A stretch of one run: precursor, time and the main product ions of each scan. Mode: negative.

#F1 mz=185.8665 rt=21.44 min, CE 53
Ion m/z: 57.9757,61.9884,65.0272,91.9924,93.9404,139.8741,157.8846
Rel. Int.: 22,100,12,16,11,61,36

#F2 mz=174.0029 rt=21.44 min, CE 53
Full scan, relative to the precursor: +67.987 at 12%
Ion m/z: 61.9883,71.9100,87.9656,91.9908,112.1028,164.9374
Rel. Int.: 100,10,9,16,10,11

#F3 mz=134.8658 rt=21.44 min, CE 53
Ion m/z: 65.0146,67.0490,89.0251,92.0263,134.8668
Rel. Int.: 27,9,22,100,47

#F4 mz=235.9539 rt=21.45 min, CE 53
Ion m/z: 51.1913,59.8607,60.2227,61.9884,85.3239,91.9927,98.3052,174.4759,229.4262
Rel. Int.: 9,10,9,100,11,17,10,14,13

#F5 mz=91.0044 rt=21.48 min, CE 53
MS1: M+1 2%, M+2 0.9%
Ion m/z: 50.3736,50.8980,58.6353,71.6684,80.4245,80.5637,85.1746
Rel. Int.: 75,92,93,100,100,94,97

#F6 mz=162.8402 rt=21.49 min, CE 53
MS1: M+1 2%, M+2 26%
Ion m/z: 58.8895,61.9883,70.9828,162.8405
Rel. Int.: 4,26,4,100

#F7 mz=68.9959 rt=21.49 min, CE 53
Ion m/z: 50.7105,57.7734,57.9971,59.0605,62.5003,64.3498
Rel. Int.: 98,90,100,95,94,97

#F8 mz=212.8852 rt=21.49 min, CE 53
Ion m/z: 61.9883,65.9252,86.9645,91.9911,120.9005,139.9559,153.9016
Rel. Int.: 72,17,15,22,100,17,14

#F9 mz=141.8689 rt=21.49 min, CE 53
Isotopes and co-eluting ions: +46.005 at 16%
Ion m/z: 57.1437,78.9774,82.7660,91.9924,99.2891,99.9825,110.4713,113.2108
Rel. Int.: 65,78,70,100,78,85,82,81

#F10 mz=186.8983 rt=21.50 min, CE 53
Ion m/z: 59.6190,61.9883,100.3097,122.8953
Rel. Int.: 6,100,7,43

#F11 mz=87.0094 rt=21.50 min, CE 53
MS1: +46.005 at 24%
Ion m/z: 59.1003,61.2940,70.7069,84.4664,87.0095
Rel. Int.: 91,84,74,97,100

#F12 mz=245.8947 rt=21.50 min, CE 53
Ion m/z: 56.0242,61.9883,91.9876,91.9928
Rel. Int.: 2,100,2,4

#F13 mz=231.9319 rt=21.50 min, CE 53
Ion m/z: 61.9883,91.9911,99.9273,103.8808
Rel. Int.: 100,15,13,8

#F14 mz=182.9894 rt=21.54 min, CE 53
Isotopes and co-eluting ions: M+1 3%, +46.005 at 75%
Ion m/z: 68.9959,112.9871
Rel. Int.: 100,27

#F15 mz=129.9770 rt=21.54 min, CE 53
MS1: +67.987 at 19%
Ion m/z: 51.1202,61.9883,74.5005,80.5671,91.9897,91.9947,101.6817,102.4578
Rel. Int.: 2,100,2,2,5,2,3,3

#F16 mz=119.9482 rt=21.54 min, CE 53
Ion m/z: 61.9883,90.8834,91.9946,99.9368
Rel. Int.: 100,4,4,4

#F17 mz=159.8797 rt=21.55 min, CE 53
Ion m/z: 60.3405,61.9883,67.4728,75.3626,114.7555,141.8698,159.8804
Rel. Int.: 16,73,19,22,17,100,63

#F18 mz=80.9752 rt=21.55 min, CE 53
Ion m/z: 53.4347,55.6884
Rel. Int.: 100,92

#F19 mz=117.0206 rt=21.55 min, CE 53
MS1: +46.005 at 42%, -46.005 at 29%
Ion m/z: 73.0299,112.1274,117.0208
Rel. Int.: 100,21,24

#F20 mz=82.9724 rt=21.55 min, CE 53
Ion m/z: 52.0876,55.1830
Rel. Int.: 100,98

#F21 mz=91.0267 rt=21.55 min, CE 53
Ion m/z: 50.5178,52.0561,53.1856,73.2831,77.7138,80.0657
Rel. Int.: 70,82,73,94,95,100

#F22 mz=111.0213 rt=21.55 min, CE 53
Ion m/z: 56.8703,60.8905,97.9943,111.0217
Rel. Int.: 80,95,100,97

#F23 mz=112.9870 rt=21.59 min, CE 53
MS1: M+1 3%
Ion m/z: 58.0754,60.0714,63.0731,64.9509,68.9959,91.9928,112.9872
Rel. Int.: 1,1,2,2,100,3,4

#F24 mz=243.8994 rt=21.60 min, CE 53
Ion m/z: 61.0659,61.9883,91.9912,168.0494,197.9083
Rel. Int.: 4,100,8,5,6

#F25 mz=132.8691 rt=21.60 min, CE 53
Ion m/z: 65.9093,68.9959,71.0385,132.8693
Rel. Int.: 13,61,16,100

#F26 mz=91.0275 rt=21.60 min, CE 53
Ion m/z: 72.5615,74.3590,78.0275,78.2410
Rel. Int.: 87,100,96,87

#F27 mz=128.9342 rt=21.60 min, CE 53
Ion m/z: 51.2971,51.7444,64.7575,65.6705,68.6266,69.2160,84.9438,104.6537
Rel. Int.: 15,18,19,21,18,19,100,20

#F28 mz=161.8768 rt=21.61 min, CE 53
Ion m/z: 84.9958,91.9903,119.9404,143.8665,155.1649,161.8769
Rel. Int.: 20,28,21,100,22,66

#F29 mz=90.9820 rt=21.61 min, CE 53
Ion m/z: 60.4985,61.2868,61.8189,71.4993,86.0765
Rel. Int.: 82,87,88,100,86

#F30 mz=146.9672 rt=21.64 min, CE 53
Ion m/z: 61.9883
Rel. Int.: 100

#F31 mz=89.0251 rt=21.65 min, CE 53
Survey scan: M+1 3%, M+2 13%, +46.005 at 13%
Ion m/z: 52.5517,55.7425,86.7124,89.0251
Rel. Int.: 2,3,3,100

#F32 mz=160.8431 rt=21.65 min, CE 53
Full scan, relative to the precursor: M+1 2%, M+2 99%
Ion m/z: 53.0750,55.9278,71.9659,91.9923,160.8435
Rel. Int.: 3,3,3,5,100

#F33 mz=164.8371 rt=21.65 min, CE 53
Ion m/z: 77.0474,81.0054,91.9501,164.8376
Rel. Int.: 15,16,17,100

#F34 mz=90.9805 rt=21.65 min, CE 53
Ion m/z: 61.7080,71.5134
Rel. Int.: 100,90

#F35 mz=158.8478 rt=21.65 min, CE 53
Ion m/z: 80.0951,91.9919,120.9106,158.8484
Rel. Int.: 72,100,70,94

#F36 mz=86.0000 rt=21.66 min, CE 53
Ion m/z: 59.5718,62.8954,63.1214,64.5086,72.7295,80.2737,86.0003
Rel. Int.: 31,27,32,29,35,31,100

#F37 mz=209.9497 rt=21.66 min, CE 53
Ion m/z: 61.9883,83.9566,91.9919,160.9028
Rel. Int.: 100,13,31,18

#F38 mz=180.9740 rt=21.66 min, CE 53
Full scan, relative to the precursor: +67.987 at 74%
Ion m/z: 91.9926,123.1324,134.1276,139.9819,141.9967
Rel. Int.: 100,76,74,75,69

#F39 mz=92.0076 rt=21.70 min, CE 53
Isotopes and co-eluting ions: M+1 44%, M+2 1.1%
Ion m/z: 52.7470
Rel. Int.: 100

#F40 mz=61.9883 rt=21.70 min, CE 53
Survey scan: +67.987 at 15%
Ion m/z: 61.9884
Rel. Int.: 100

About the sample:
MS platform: Thermo Q Exactive Orbitrap
Run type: blank
Project: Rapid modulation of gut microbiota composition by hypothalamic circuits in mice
